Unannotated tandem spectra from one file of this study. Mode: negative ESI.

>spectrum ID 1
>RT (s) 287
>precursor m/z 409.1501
m/e	abundance (%)
409.1498	100
END

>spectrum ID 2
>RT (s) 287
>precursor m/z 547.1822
m/e	abundance (%)
503.0984	77
202.0788	21
89.0245	53
88.9881	100
END

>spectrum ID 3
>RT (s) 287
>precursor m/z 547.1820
m/e	abundance (%)
503.0984	100
202.0788	25
89.0244	69
88.9881	99
END

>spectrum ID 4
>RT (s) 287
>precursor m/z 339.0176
m/e	abundance (%)
339.0182	100
259.0616	70
END

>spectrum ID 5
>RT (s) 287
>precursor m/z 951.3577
m/e	abundance (%)
951.3581	100
END

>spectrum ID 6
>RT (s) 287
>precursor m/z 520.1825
m/e	abundance (%)
202.0788	4
61.9884	100
END

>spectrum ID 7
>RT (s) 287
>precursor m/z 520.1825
m/e	abundance (%)
203.0824	4
202.0788	24
61.9884	100
END

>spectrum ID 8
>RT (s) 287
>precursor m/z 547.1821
m/e	abundance (%)
457.1878	9
202.0788	23
89.0244	57
88.9881	100
END

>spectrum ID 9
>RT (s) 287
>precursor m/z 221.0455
m/e	abundance (%)
221.0455	100
END

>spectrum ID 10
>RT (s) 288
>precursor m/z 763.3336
m/e	abundance (%)
763.3331	100
END

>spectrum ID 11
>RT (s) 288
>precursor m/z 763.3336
m/e	abundance (%)
306.1427	4
305.1398	100
261.1498	23
243.1392	16
233.1548	3
202.0788	6
186.0686	3
85.0296	5
END

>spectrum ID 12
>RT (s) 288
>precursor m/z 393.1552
m/e	abundance (%)
393.1552	100
END

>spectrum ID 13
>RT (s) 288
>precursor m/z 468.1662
m/e	abundance (%)
468.1662	100
END

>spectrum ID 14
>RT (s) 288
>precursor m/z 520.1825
m/e	abundance (%)
61.9885	100
END

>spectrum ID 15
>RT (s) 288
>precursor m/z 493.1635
m/e	abundance (%)
493.2386	100
END

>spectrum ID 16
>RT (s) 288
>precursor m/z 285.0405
m/e	abundance (%)
285.0406	100
202.0788	4
END

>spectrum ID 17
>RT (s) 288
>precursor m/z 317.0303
m/e	abundance (%)
317.0302	100
END

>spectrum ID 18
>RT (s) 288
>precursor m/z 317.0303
m/e	abundance (%)
317.0300	100
299.0197	17
END

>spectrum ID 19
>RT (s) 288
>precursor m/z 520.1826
m/e	abundance (%)
61.9885	100
END

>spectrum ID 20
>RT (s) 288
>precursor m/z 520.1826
m/e	abundance (%)
203.0817	2
202.0788	13
61.9884	100
END

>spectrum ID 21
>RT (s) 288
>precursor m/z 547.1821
m/e	abundance (%)
503.0985	56
202.0788	39
89.0244	84
88.9880	100
END

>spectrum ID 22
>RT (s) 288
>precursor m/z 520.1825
m/e	abundance (%)
520.1825	53
505.1982	6
504.1957	29
503.1924	97
495.1601	2
494.1669	2
493.1635	8
459.1926	5
458.1901	28
457.1867	100
END

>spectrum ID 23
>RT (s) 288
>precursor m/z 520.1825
m/e	abundance (%)
202.0788	6
61.9884	100
END

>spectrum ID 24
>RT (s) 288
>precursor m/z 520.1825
m/e	abundance (%)
202.0788	13
61.9884	100
END

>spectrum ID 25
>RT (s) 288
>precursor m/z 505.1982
m/e	abundance (%)
505.1982	6
503.1924	100
END

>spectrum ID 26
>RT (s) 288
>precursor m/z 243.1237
m/e	abundance (%)
243.1238	100
239.1282	6
END

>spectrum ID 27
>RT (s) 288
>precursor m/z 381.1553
m/e	abundance (%)
381.1553	100
END

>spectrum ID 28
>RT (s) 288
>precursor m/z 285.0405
m/e	abundance (%)
285.0406	100
202.0788	3
END

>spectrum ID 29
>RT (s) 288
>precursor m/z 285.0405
m/e	abundance (%)
285.0405	100
END

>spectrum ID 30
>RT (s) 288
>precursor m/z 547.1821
m/e	abundance (%)
457.1865	10
202.0788	27
89.0244	53
88.9881	100
END

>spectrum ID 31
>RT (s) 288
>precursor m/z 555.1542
m/e	abundance (%)
555.1544	100
END

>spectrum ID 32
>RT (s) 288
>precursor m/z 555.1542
m/e	abundance (%)
202.0788	15
96.9602	100
END

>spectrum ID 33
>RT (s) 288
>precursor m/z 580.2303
m/e	abundance (%)
580.2301	100
END

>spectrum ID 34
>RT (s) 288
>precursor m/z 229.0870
m/e	abundance (%)
229.0869	50
227.0772	100
END

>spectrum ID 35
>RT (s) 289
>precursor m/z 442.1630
m/e	abundance (%)
442.1627	5
440.1617	4
439.1590	25
438.1557	100
END

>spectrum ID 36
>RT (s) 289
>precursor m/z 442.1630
m/e	abundance (%)
442.1628	100
397.1698	70
382.1464	42
367.1316	20
365.1436	11
352.1082	9
205.0548	15
202.0788	8
175.0765	14
END

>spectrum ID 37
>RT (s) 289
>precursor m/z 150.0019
m/e	abundance (%)
150.0019	100
END

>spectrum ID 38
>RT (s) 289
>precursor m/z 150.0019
m/e	abundance (%)
150.0020	67
118.0299	100
57.9757	8
END

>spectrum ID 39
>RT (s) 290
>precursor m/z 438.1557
m/e	abundance (%)
438.1557	100
END

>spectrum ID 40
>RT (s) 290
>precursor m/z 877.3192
m/e	abundance (%)
877.3194	100
END
